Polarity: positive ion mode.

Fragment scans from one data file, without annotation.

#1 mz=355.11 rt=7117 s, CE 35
mz[354.90]=84 | mz[349.38]=55 | mz[345.80]=41 | mz[344.84]=64 | mz[338.92]=64 | mz[337.16]=78 | mz[331.77]=67 | mz[313.90]=53 | mz[311.16]=79 | mz[299.19]=49 | mz[284.86]=999 | mz[282.92]=46 | mz[269.01]=104 | mz[267.05]=245

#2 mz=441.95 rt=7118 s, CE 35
mz[433.43]=163 | mz[432.01]=104 | mz[426.14]=143 | mz[423.81]=899 | mz[421.46]=239 | mz[414.03]=153 | mz[413.15]=164 | mz[406.06]=142 | mz[404.87]=317 | mz[403.70]=705 | mz[397.69]=88 | mz[386.86]=136 | mz[385.76]=999 | mz[377.04]=89 | mz[374.57]=166 | mz[368.85]=259 | mz[368.05]=182 | mz[367.05]=133 | mz[366.42]=80 | mz[363.85]=82 | mz[359.40]=82 | mz[315.34]=226 | mz[307.39]=210 | mz[305.89]=130 | mz[258.97]=79 | mz[255.22]=90 | mz[212.86]=114 | mz[170.98]=85

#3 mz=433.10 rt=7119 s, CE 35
mz[424.68]=48 | mz[416.25]=999 | mz[415.35]=358 | mz[414.15]=45 | mz[322.90]=106 | mz[320.87]=89 | mz[208.88]=42

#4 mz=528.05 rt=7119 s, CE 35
mz[510.28]=47 | mz[509.31]=45 | mz[468.14]=999 | mz[407.98]=42 | mz[393.89]=712 | mz[383.98]=100 | mz[382.05]=68 | mz[362.06]=69 | mz[333.95]=171 | mz[274.15]=48 | mz[259.76]=92

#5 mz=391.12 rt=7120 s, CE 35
mz[385.75]=258 | mz[383.86]=174 | mz[383.20]=221 | mz[381.65]=999 | mz[378.99]=180 | mz[377.58]=436 | mz[374.26]=290 | mz[373.02]=604 | mz[371.78]=388 | mz[367.61]=626 | mz[362.21]=214 | mz[347.11]=618 | mz[344.91]=238 | mz[335.20]=304 | mz[334.42]=487 | mz[333.44]=206 | mz[331.63]=289 | mz[320.82]=157 | mz[319.05]=735 | mz[317.87]=589 | mz[297.16]=345 | mz[286.45]=249 | mz[278.69]=492 | mz[273.99]=177 | mz[261.42]=174 | mz[260.21]=280 | mz[257.10]=303 | mz[222.04]=267

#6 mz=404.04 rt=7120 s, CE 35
mz[403.87]=577 | mz[401.83]=200 | mz[397.08]=731 | mz[394.86]=416 | mz[392.20]=698 | mz[386.20]=999 | mz[385.25]=668 | mz[384.41]=326 | mz[380.80]=200 | mz[378.75]=190 | mz[362.96]=308 | mz[359.90]=288 | mz[347.93]=336 | mz[346.60]=285 | mz[343.99]=231 | mz[343.26]=301 | mz[339.26]=194 | mz[338.30]=219 | mz[336.68]=566 | mz[333.10]=276 | mz[330.04]=298 | mz[327.14]=281 | mz[318.01]=195 | mz[287.88]=423 | mz[282.16]=196 | mz[281.23]=208 | mz[275.02]=214 | mz[255.01]=376

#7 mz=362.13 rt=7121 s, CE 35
mz[359.62]=118 | mz[352.80]=177 | mz[345.34]=162 | mz[344.20]=386 | mz[343.43]=286 | mz[339.88]=106 | mz[338.63]=383 | mz[336.86]=85 | mz[335.89]=130 | mz[335.12]=90 | mz[333.93]=112 | mz[328.36]=176 | mz[320.05]=248 | mz[318.87]=498 | mz[317.71]=999 | mz[307.80]=106 | mz[304.16]=225 | mz[302.02]=268 | mz[292.08]=156 | mz[290.02]=191 | mz[288.85]=97 | mz[288.22]=565 | mz[286.06]=145 | mz[282.13]=96 | mz[238.09]=99 | mz[235.04]=113 | mz[206.88]=117 | mz[189.07]=85

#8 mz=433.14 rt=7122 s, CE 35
mz[425.62]=40 | mz[416.18]=999 | mz[415.17]=209 | mz[322.98]=88 | mz[320.95]=76

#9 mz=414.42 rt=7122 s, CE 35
mz[414.27]=264 | mz[411.78]=102 | mz[406.47]=138 | mz[397.19]=166 | mz[396.21]=513 | mz[390.90]=198 | mz[387.94]=107 | mz[386.82]=121 | mz[386.04]=158 | mz[376.77]=139 | mz[375.98]=353 | mz[373.89]=99 | mz[372.94]=122 | mz[370.74]=324 | mz[369.52]=173 | mz[368.19]=161 | mz[358.66]=162 | mz[357.73]=467 | mz[354.94]=121 | mz[354.14]=145 | mz[352.99]=97 | mz[346.83]=101 | mz[344.86]=999 | mz[343.95]=317 | mz[340.92]=137 | mz[336.19]=101 | mz[327.09]=606 | mz[277.19]=201

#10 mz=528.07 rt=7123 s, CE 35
mz[510.19]=69 | mz[509.41]=45 | mz[468.11]=999 | mz[393.90]=864 | mz[384.02]=115 | mz[382.08]=57 | mz[334.01]=142 | mz[324.14]=58 | mz[260.06]=105 | mz[229.88]=58

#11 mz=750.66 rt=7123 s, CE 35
mz[738.62]=343 | mz[733.84]=538 | mz[732.90]=328 | mz[666.14]=393 | mz[665.50]=999 | mz[662.47]=125 | mz[661.54]=567 | mz[656.70]=201 | mz[622.17]=385 | mz[566.10]=171 | mz[565.37]=310 | mz[508.50]=236 | mz[485.24]=521 | mz[476.38]=131 | mz[475.48]=735 | mz[468.32]=567 | mz[467.13]=397 | mz[457.40]=176 | mz[450.05]=267 | mz[440.43]=183 | mz[423.14]=136 | mz[422.31]=191 | mz[388.38]=117 | mz[371.32]=151 | mz[355.30]=116 | mz[354.20]=268 | mz[353.01]=276 | mz[240.14]=215

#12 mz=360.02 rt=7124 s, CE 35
mz[360.10]=999 | mz[354.87]=141 | mz[350.93]=152 | mz[349.97]=257 | mz[346.29]=252 | mz[342.17]=586 | mz[341.18]=181 | mz[333.93]=159 | mz[332.05]=497 | mz[319.59]=230 | mz[317.85]=373 | mz[316.40]=904 | mz[314.23]=243 | mz[304.42]=163 | mz[301.12]=336 | mz[288.97]=338 | mz[288.00]=186 | mz[287.01]=292 | mz[286.11]=160 | mz[285.21]=156 | mz[283.74]=396 | mz[280.27]=139 | mz[269.94]=359 | mz[267.20]=152 | mz[247.05]=168 | mz[242.05]=175 | mz[234.04]=472 | mz[213.13]=153

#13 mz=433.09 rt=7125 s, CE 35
mz[432.81]=84 | mz[424.94]=55 | mz[423.81]=46 | mz[416.36]=999 | mz[415.05]=463 | mz[389.11]=42 | mz[363.01]=48 | mz[322.82]=43 | mz[321.12]=92

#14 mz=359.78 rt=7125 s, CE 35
mz[360.03]=318 | mz[352.30]=154 | mz[350.14]=152 | mz[345.36]=397 | mz[342.16]=748 | mz[341.31]=999 | mz[333.91]=167 | mz[331.97]=306 | mz[324.86]=200 | mz[321.21]=160 | mz[319.31]=266 | mz[316.97]=397 | mz[315.49]=322 | mz[309.94]=150 | mz[303.97]=418 | mz[301.31]=312 | mz[300.19]=174 | mz[299.22]=174 | mz[298.60]=330 | mz[288.90]=312 | mz[287.24]=181 | mz[284.50]=255 | mz[283.47]=177 | mz[270.58]=246 | mz[268.49]=173 | mz[238.19]=155 | mz[227.15]=174 | mz[213.02]=163

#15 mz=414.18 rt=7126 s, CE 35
mz[414.03]=512 | mz[404.62]=656 | mz[403.76]=244 | mz[398.81]=264 | mz[397.25]=859 | mz[396.53]=310 | mz[395.85]=694 | mz[393.60]=315 | mz[390.94]=246 | mz[388.61]=238 | mz[385.86]=183 | mz[370.83]=610 | mz[370.03]=393 | mz[368.92]=229 | mz[359.01]=338 | mz[357.79]=408 | mz[353.94]=466 | mz[350.16]=450 | mz[346.67]=392 | mz[343.61]=391 | mz[340.20]=246 | mz[339.49]=398 | mz[325.92]=208 | mz[303.81]=210 | mz[301.13]=999 | mz[279.47]=210 | mz[249.04]=204 | mz[175.06]=173

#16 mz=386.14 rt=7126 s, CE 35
mz[385.87]=999 | mz[377.16]=327 | mz[375.29]=233 | mz[368.96]=144 | mz[367.96]=672 | mz[363.20]=285 | mz[360.11]=310 | mz[345.06]=229 | mz[343.91]=123 | mz[341.35]=204 | mz[334.77]=164 | mz[332.08]=106 | mz[330.43]=114 | mz[329.16]=347 | mz[327.30]=319 | mz[314.18]=177 | mz[312.04]=186 | mz[310.14]=110 | mz[299.06]=117 | mz[293.61]=192 | mz[276.76]=114 | mz[274.05]=106 | mz[271.69]=131 | mz[269.99]=109 | mz[260.17]=178 | mz[257.93]=140 | mz[215.82]=137 | mz[197.98]=112

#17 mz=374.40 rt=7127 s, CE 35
mz[358.26]=128 | mz[356.19]=587 | mz[351.73]=131 | mz[350.81]=999 | mz[345.52]=96 | mz[333.01]=448 | mz[332.05]=185 | mz[331.08]=271 | mz[329.67]=434 | mz[327.43]=80 | mz[318.20]=165 | mz[316.22]=126 | mz[315.09]=152 | mz[314.09]=195 | mz[310.09]=114 | mz[304.02]=236 | mz[303.12]=89 | mz[301.96]=150 | mz[301.07]=204 | mz[300.02]=130 | mz[298.28]=83 | mz[297.67]=94 | mz[285.77]=118 | mz[255.86]=113 | mz[248.09]=102 | mz[247.01]=217 | mz[244.10]=81 | mz[239.14]=83

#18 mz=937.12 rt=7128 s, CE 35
mz[931.11]=139 | mz[926.73]=185 | mz[925.60]=299 | mz[923.68]=532 | mz[922.77]=589 | mz[922.13]=574 | mz[921.30]=604 | mz[919.60]=678 | mz[918.69]=500 | mz[916.79]=999 | mz[893.76]=489 | mz[884.23]=281 | mz[877.15]=224 | mz[876.30]=140 | mz[875.00]=263 | mz[871.52]=346 | mz[867.78]=257 | mz[860.58]=241 | mz[858.56]=309 | mz[847.36]=118 | mz[802.41]=168 | mz[780.82]=273 | mz[778.98]=234 | mz[770.97]=142 | mz[664.18]=245 | mz[654.62]=218 | mz[645.30]=134 | mz[577.68]=120

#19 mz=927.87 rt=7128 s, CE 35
mz[918.94]=389 | mz[916.57]=999 | mz[915.56]=546 | mz[913.16]=657 | mz[909.59]=343 | mz[858.30]=186 | mz[853.90]=334 | mz[852.94]=146 | mz[849.58]=890 | mz[842.61]=138 | mz[838.82]=381 | mz[838.07]=316 | mz[818.89]=153 | mz[801.58]=371 | mz[798.04]=233 | mz[791.21]=335 | mz[780.32]=204 | mz[777.57]=202 | mz[758.96]=407 | mz[757.59]=225 | mz[728.52]=354 | mz[706.36]=195 | mz[688.30]=212 | mz[678.24]=147 | mz[576.41]=138 | mz[541.01]=139 | mz[532.44]=150 | mz[451.86]=229

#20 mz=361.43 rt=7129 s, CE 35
mz[361.14]=456 | mz[351.90]=293 | mz[350.08]=146 | mz[346.82]=222 | mz[343.98]=148 | mz[342.99]=999 | mz[341.32]=161 | mz[337.66]=460 | mz[335.91]=205 | mz[335.16]=191 | mz[333.02]=534 | mz[319.97]=283 | mz[318.82]=221 | mz[317.87]=495 | mz[316.93]=922 | mz[305.21]=161 | mz[301.00]=326 | mz[297.27]=248 | mz[290.98]=200 | mz[289.96]=163 | mz[288.98]=289 | mz[287.49]=150 | mz[284.82]=685 | mz[279.03]=167 | mz[270.97]=228 | mz[257.19]=207 | mz[245.13]=166 | mz[234.30]=820

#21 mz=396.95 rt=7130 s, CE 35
mz[397.05]=153 | mz[392.83]=41 | mz[378.46]=293 | mz[355.37]=62 | mz[340.08]=177 | mz[338.75]=43 | mz[336.16]=42 | mz[321.92]=172 | mz[277.98]=110 | mz[277.17]=57 | mz[263.16]=264 | mz[251.17]=64 | mz[118.90]=999

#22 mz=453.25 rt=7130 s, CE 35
mz[453.08]=510 | mz[448.32]=94 | mz[438.00]=151 | mz[435.15]=999 | mz[432.45]=210 | mz[430.23]=123 | mz[429.63]=105 | mz[426.66]=160 | mz[417.22]=134 | mz[414.06]=102 | mz[411.91]=146 | mz[411.15]=156 | mz[409.86]=126 | mz[397.37]=188 | mz[396.62]=196 | mz[393.86]=116 | mz[393.03]=138 | mz[390.25]=145 | mz[381.10]=119 | mz[374.12]=111 | mz[365.92]=111 | mz[365.29]=99 | mz[363.75]=395 | mz[363.02]=179 | mz[320.36]=177 | mz[319.28]=112 | mz[317.95]=167 | mz[266.35]=148

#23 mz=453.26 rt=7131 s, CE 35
mz[452.87]=954 | mz[444.25]=582 | mz[443.61]=375 | mz[441.25]=318 | mz[438.04]=466 | mz[435.38]=999 | mz[434.64]=830 | mz[429.66]=316 | mz[427.82]=177 | mz[425.79]=253 | mz[425.01]=223 | mz[410.38]=197 | mz[409.62]=197 | mz[398.21]=196 | mz[396.91]=362 | mz[395.95]=240 | mz[392.84]=559 | mz[389.16]=340 | mz[385.52]=294 | mz[381.42]=198 | mz[364.09]=488 | mz[360.97]=240 | mz[339.43]=271 | mz[333.06]=225 | mz[325.78]=185 | mz[319.13]=531 | mz[286.98]=184 | mz[239.06]=196

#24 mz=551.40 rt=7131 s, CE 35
mz[551.04]=378 | mz[540.22]=127 | mz[538.84]=257 | mz[533.16]=999 | mz[530.98]=277 | mz[528.00]=128 | mz[527.11]=199 | mz[524.07]=118 | mz[510.18]=507 | mz[507.13]=217 | mz[492.97]=185 | mz[491.45]=123 | mz[489.33]=195 | mz[476.14]=110 | mz[463.20]=151 | mz[459.27]=112 | mz[441.03]=152 | mz[438.56]=118 | mz[433.05]=164 | mz[431.07]=126 | mz[430.00]=105 | mz[420.91]=153 | mz[413.56]=94 | mz[360.89]=102 | mz[317.88]=113 | mz[298.46]=157 | mz[251.54]=98 | mz[198.79]=100

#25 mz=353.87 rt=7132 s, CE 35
mz[353.85]=410 | mz[346.86]=170 | mz[346.17]=197 | mz[344.47]=279 | mz[342.02]=137 | mz[337.67]=138 | mz[336.35]=326 | mz[335.43]=999 | mz[334.75]=129 | mz[330.88]=227 | mz[329.86]=324 | mz[325.75]=140 | mz[313.00]=363 | mz[312.04]=277 | mz[311.13]=237 | mz[309.10]=159 | mz[297.08]=200 | mz[295.27]=122 | mz[294.21]=171 | mz[290.31]=202 | mz[288.12]=126 | mz[283.19]=530 | mz[282.45]=492 | mz[279.28]=237 | mz[262.96]=154 | mz[238.07]=116 | mz[214.01]=137 | mz[185.46]=115

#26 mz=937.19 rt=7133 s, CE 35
mz[925.95]=280 | mz[924.55]=111 | mz[923.34]=507 | mz[922.24]=527 | mz[921.40]=999 | mz[920.45]=306 | mz[919.28]=636 | mz[918.33]=492 | mz[916.96]=243 | mz[875.80]=342 | mz[868.67]=101 | mz[862.01]=146 | mz[781.26]=109 | mz[780.26]=133 | mz[758.62]=160 | mz[756.33]=130 | mz[754.91]=196 | mz[752.63]=105 | mz[749.93]=132 | mz[741.10]=70 | mz[732.34]=91 | mz[714.73]=66 | mz[711.13]=79 | mz[664.54]=135 | mz[639.68]=147 | mz[636.19]=132 | mz[633.59]=63 | mz[384.81]=93

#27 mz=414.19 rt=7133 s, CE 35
mz[414.01]=354 | mz[411.87]=124 | mz[399.59]=134 | mz[397.11]=278 | mz[396.23]=517 | mz[395.53]=244 | mz[390.72]=318 | mz[387.35]=106 | mz[386.20]=196 | mz[375.78]=220 | mz[373.04]=288 | mz[371.83]=116 | mz[370.72]=999 | mz[369.22]=126 | mz[358.82]=320 | mz[357.86]=568 | mz[354.18]=131 | mz[352.13]=154 | mz[350.41]=316 | mz[344.47]=108 | mz[342.22]=253 | mz[339.66]=160 | mz[330.62]=107 | mz[326.02]=290 | mz[301.18]=970 | mz[286.10]=110 | mz[279.00]=223 | mz[248.82]=182

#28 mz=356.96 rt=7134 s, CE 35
mz[356.99]=525 | mz[351.55]=169 | mz[347.22]=155 | mz[338.23]=830 | mz[332.94]=218 | mz[330.73]=168 | mz[315.37]=134 | mz[314.65]=107 | mz[312.89]=293 | mz[312.17]=313 | mz[301.14]=290 | mz[300.32]=184 | mz[299.01]=125 | mz[298.38]=106 | mz[297.07]=257 | mz[287.06]=776 | mz[285.93]=999 | mz[285.00]=528 | mz[283.10]=270 | mz[281.67]=133 | mz[277.78]=121 | mz[271.09]=224 | mz[270.01]=126 | mz[269.00]=177 | mz[267.99]=262 | mz[241.78]=112 | mz[226.08]=112 | mz[202.18]=124

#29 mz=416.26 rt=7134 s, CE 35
mz[398.15]=42 | mz[345.72]=44 | mz[296.04]=77 | mz[295.07]=386 | mz[279.12]=56 | mz[276.95]=174 | mz[259.13]=43 | mz[246.88]=54 | mz[151.01]=52 | mz[132.92]=158 | mz[126.80]=91 | mz[119.94]=146 | mz[118.91]=999

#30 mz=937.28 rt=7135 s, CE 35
mz[930.64]=41 | mz[922.36]=86 | mz[921.39]=507 | mz[920.46]=97 | mz[919.40]=999 | mz[917.29]=174 | mz[874.34]=62 | mz[868.22]=87 | mz[861.60]=41 | mz[856.57]=71 | mz[847.12]=95 | mz[845.72]=51 | mz[789.65]=58 | mz[780.44]=106 | mz[762.79]=55 | mz[758.94]=44 | mz[743.33]=42

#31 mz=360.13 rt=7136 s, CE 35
mz[360.02]=999 | mz[351.18]=171 | mz[348.39]=176 | mz[343.02]=214 | mz[342.25]=441 | mz[341.35]=283 | mz[336.75]=326 | mz[336.04]=306 | mz[332.07]=666 | mz[318.92]=355 | mz[316.43]=492 | mz[314.42]=289 | mz[304.76]=129 | mz[304.02]=270 | mz[301.50]=167 | mz[299.68]=150 | mz[296.03]=334 | mz[290.60]=147 | mz[289.30]=236 | mz[284.12]=461 | mz[276.27]=163 | mz[272.01]=141 | mz[266.15]=193 | mz[247.89]=166 | mz[244.09]=250 | mz[243.32]=163 | mz[233.92]=584 | mz[233.04]=142

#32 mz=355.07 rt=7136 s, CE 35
mz[354.76]=87 | mz[339.10]=54 | mz[337.07]=123 | mz[331.87]=43 | mz[326.94]=75 | mz[285.00]=999 | mz[269.15]=73 | mz[267.12]=233

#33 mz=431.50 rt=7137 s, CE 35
mz[414.16]=45 | mz[413.24]=483 | mz[390.03]=74 | mz[388.84]=44 | mz[388.01]=48 | mz[386.68]=108 | mz[371.42]=64 | mz[360.75]=279 | mz[359.86]=98 | mz[358.88]=83 | mz[355.05]=66 | mz[343.01]=166 | mz[342.14]=77 | mz[341.04]=63 | mz[321.03]=999 | mz[318.94]=516 | mz[211.04]=67 | mz[209.05]=108

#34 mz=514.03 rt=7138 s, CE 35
mz[496.19]=61 | mz[495.15]=86 | mz[468.13]=345 | mz[453.09]=133 | mz[399.95]=67 | mz[386.77]=65 | mz[381.98]=152 | mz[380.20]=999 | mz[379.54]=399 | mz[369.54]=60 | mz[333.99]=557 | mz[332.10]=108 | mz[324.16]=87 | mz[321.84]=52 | mz[316.04]=64 | mz[304.13]=194 | mz[303.21]=66 | mz[289.92]=100 | mz[286.05]=74 | mz[277.92]=78 | mz[274.00]=472 | mz[262.04]=79 | mz[261.06]=81 | mz[259.93]=127 | mz[257.32]=57 | mz[248.01]=245 | mz[205.85]=260 | mz[200.03]=73

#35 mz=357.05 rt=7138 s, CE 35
mz[356.78]=916 | mz[352.76]=132 | mz[351.49]=108 | mz[347.84]=306 | mz[341.15]=135 | mz[340.02]=112 | mz[339.16]=277 | mz[338.35]=601 | mz[336.55]=104 | mz[333.85]=128 | mz[329.76]=124 | mz[315.98]=98 | mz[312.93]=120 | mz[304.43]=119 | mz[302.17]=194 | mz[301.01]=172 | mz[300.12]=111 | mz[298.88]=118 | mz[297.06]=122 | mz[294.64]=188 | mz[289.82]=150 | mz[286.91]=999 | mz[286.10]=519 | mz[285.03]=215 | mz[274.77]=107 | mz[268.95]=212 | mz[266.99]=155 | mz[213.88]=105

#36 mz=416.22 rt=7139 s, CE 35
mz[296.12]=43 | mz[295.10]=369 | mz[279.07]=58 | mz[277.03]=174 | mz[246.99]=66 | mz[150.87]=51 | mz[132.93]=140 | mz[126.88]=102 | mz[119.92]=94 | mz[118.92]=999

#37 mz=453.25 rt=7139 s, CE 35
mz[453.15]=444 | mz[444.41]=91 | mz[443.70]=117 | mz[437.27]=122 | mz[435.13]=999 | mz[434.43]=482 | mz[429.86]=87 | mz[424.73]=121 | mz[417.32]=110 | mz[415.35]=87 | mz[411.77]=177 | mz[409.76]=207 | mz[408.81]=166 | mz[396.14]=167 | mz[392.49]=117 | mz[388.31]=290 | mz[385.33]=213 | mz[379.64]=198 | mz[375.53]=174 | mz[344.15]=106 | mz[336.77]=116 | mz[331.21]=97 | mz[326.44]=108 | mz[325.02]=93 | mz[324.21]=83 | mz[319.13]=121 | mz[314.07]=90 | mz[297.14]=84

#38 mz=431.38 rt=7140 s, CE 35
mz[431.51]=149 | mz[423.25]=113 | mz[421.92]=73 | mz[415.94]=155 | mz[413.81]=113 | mz[413.05]=590 | mz[402.93]=92 | mz[387.29]=228 | mz[386.61]=103 | mz[375.63]=81 | mz[373.05]=281 | mz[371.13]=94 | mz[369.25]=85 | mz[360.70]=733 | mz[359.95]=349 | mz[358.42]=117 | mz[355.37]=65 | mz[343.84]=74 | mz[343.04]=707 | mz[341.14]=96 | mz[338.75]=99 | mz[321.78]=104 | mz[320.87]=999 | mz[319.78]=133 | mz[318.79]=585 | mz[311.13]=139 | mz[208.92]=201 | mz[205.33]=128

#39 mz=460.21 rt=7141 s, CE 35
mz[452.62]=44 | mz[443.34]=72 | mz[442.43]=302 | mz[441.76]=240 | mz[420.11]=80 | mz[416.16]=167 | mz[415.27]=999 | mz[404.43]=85 | mz[403.04]=83 | mz[397.48]=49 | mz[396.33]=67 | mz[392.67]=95 | mz[385.86]=93 | mz[365.79]=42 | mz[350.94]=45 | mz[341.92]=49 | mz[333.97]=43 | mz[332.05]=87 | mz[324.99]=49 | mz[323.51]=44 | mz[311.38]=51 | mz[288.07]=59 | mz[255.32]=64

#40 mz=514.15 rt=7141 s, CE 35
mz[496.28]=60 | mz[495.24]=40 | mz[468.18]=57 | mz[453.29]=68 | mz[437.87]=65 | mz[381.87]=89 | mz[379.95]=999 | mz[369.84]=52 | mz[347.91]=71 | mz[334.23]=312 | mz[333.61]=93 | mz[332.18]=43 | mz[324.03]=68 | mz[316.07]=58 | mz[304.09]=106 | mz[290.01]=71 | mz[286.13]=54 | mz[277.95]=66 | mz[273.91]=262 | mz[262.08]=49 | mz[260.88]=51 | mz[259.91]=91 | mz[258.23]=44 | mz[247.95]=153 | mz[245.95]=61 | mz[205.95]=135 | mz[199.89]=41

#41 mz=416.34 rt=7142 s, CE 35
mz[398.22]=91 | mz[392.61]=42 | mz[345.95]=40 | mz[296.11]=267 | mz[295.13]=295 | mz[280.22]=56 | mz[279.19]=44 | mz[278.11]=105 | mz[276.98]=117 | mz[247.97]=46 | mz[246.90]=65 | mz[133.95]=94 | mz[132.96]=168 | mz[126.83]=91 | mz[119.91]=567 | mz[118.91]=999

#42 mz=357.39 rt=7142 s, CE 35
mz[357.57]=200 | mz[345.91]=193 | mz[341.20]=137 | mz[339.86]=140 | mz[339.12]=363 | mz[337.58]=121 | mz[336.30]=131 | mz[334.00]=386 | mz[328.77]=207 | mz[321.17]=86 | mz[315.13]=225 | mz[313.01]=251 | mz[311.89]=240 | mz[301.33]=162 | mz[297.98]=126 | mz[296.95]=196 | mz[293.00]=95 | mz[287.96]=157 | mz[287.21]=374 | mz[286.50]=999 | mz[285.00]=234 | mz[284.19]=130 | mz[270.88]=183 | mz[269.94]=90 | mz[268.99]=547 | mz[267.06]=218 | mz[265.25]=91 | mz[229.13]=93

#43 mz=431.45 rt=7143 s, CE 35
mz[426.55]=74 | mz[423.63]=56 | mz[422.50]=152 | mz[421.04]=53 | mz[415.35]=101 | mz[414.18]=304 | mz[413.17]=420 | mz[412.01]=53 | mz[404.18]=70 | mz[392.40]=74 | mz[390.31]=83 | mz[388.02]=122 | mz[386.99]=131 | mz[377.68]=69 | mz[374.85]=110 | mz[360.84]=579 | mz[360.01]=233 | mz[358.70]=295 | mz[344.62]=90 | mz[343.18]=296 | mz[322.15]=53 | mz[320.92]=970 | mz[318.92]=999 | mz[313.45]=81 | mz[311.20]=58 | mz[303.30]=73 | mz[297.19]=68 | mz[208.91]=227

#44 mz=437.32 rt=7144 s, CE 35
mz[303.22]=999

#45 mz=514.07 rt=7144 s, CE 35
mz[496.01]=71 | mz[468.13]=105 | mz[453.34]=94 | mz[446.60]=41 | mz[438.00]=61 | mz[399.83]=44 | mz[387.00]=52 | mz[381.97]=81 | mz[379.88]=999 | mz[348.02]=48 | mz[334.24]=282 | mz[333.59]=82 | mz[332.27]=56 | mz[324.11]=65 | mz[303.91]=144 | mz[290.12]=77 | mz[286.18]=52 | mz[277.72]=52 | mz[273.96]=223 | mz[262.08]=57 | mz[260.05]=84 | mz[248.11]=153 | mz[246.01]=53 | mz[205.95]=155 | mz[199.83]=56

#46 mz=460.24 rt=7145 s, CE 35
mz[459.87]=255 | mz[451.73]=50 | mz[442.72]=74 | mz[441.97]=213 | mz[436.92]=102 | mz[419.20]=54 | mz[415.19]=999 | mz[400.34]=77 | mz[397.36]=54 | mz[391.93]=90 | mz[389.06]=54 | mz[345.51]=62 | mz[321.93]=44 | mz[316.12]=77 | mz[295.29]=63

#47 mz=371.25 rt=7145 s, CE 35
mz[371.16]=442 | mz[367.55]=155 | mz[365.78]=83 | mz[363.75]=134 | mz[360.56]=113 | mz[355.06]=452 | mz[354.16]=291 | mz[353.10]=999 | mz[347.78]=362 | mz[344.77]=99 | mz[329.92]=198 | mz[328.80]=205 | mz[327.00]=129 | mz[326.33]=151 | mz[323.80]=104 | mz[315.04]=148 | mz[312.27]=107 | mz[311.05]=143 | mz[304.50]=84 | mz[300.94]=116 | mz[299.13]=198 | mz[296.93]=160 | mz[283.12]=253 | mz[259.19]=97 | mz[255.17]=170 | mz[231.17]=82 | mz[186.91]=88 | mz[146.59]=128

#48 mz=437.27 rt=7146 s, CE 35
mz[303.17]=999

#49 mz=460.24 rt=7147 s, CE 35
mz[451.07]=105 | mz[448.31]=74 | mz[442.93]=49 | mz[442.02]=138 | mz[431.87]=46 | mz[416.09]=63 | mz[415.15]=999 | mz[403.92]=55 | mz[397.23]=81 | mz[392.53]=74 | mz[389.26]=61 | mz[295.05]=48 | mz[281.06]=58

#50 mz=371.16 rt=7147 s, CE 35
mz[370.85]=365 | mz[365.91]=85 | mz[362.65]=87 | mz[359.70]=115 | mz[359.05]=237 | mz[356.65]=132 | mz[355.21]=313 | mz[353.82]=71 | mz[353.06]=999 | mz[347.81]=619 | mz[344.87]=158 | mz[343.13]=148 | mz[329.89]=320 | mz[329.05]=161 | mz[327.20]=276 | mz[315.08]=68 | mz[314.42]=78 | mz[312.97]=103 | mz[311.00]=92 | mz[310.38]=209 | mz[309.63]=91 | mz[297.89]=77 | mz[296.85]=67 | mz[284.06]=115 | mz[282.94]=142 | mz[259.34]=83 | mz[258.72]=125 | mz[218.73]=68

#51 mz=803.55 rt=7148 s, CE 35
mz[788.11]=999 | mz[786.50]=76 | mz[785.74]=451 | mz[744.99]=128 | mz[737.80]=121 | mz[731.02]=47 | mz[725.26]=50 | mz[724.00]=97 | mz[718.24]=187 | mz[715.48]=106 | mz[688.42]=46 | mz[673.45]=61 | mz[669.54]=70 | mz[661.21]=51 | mz[655.73]=72 | mz[650.43]=73 | mz[635.05]=74 | mz[632.07]=120 | mz[592.72]=132 | mz[564.38]=79 | mz[558.35]=56 | mz[537.37]=66 | mz[503.72]=73 | mz[499.17]=47 | mz[495.19]=50 | mz[461.40]=76 | mz[457.54]=69 | mz[432.95]=113
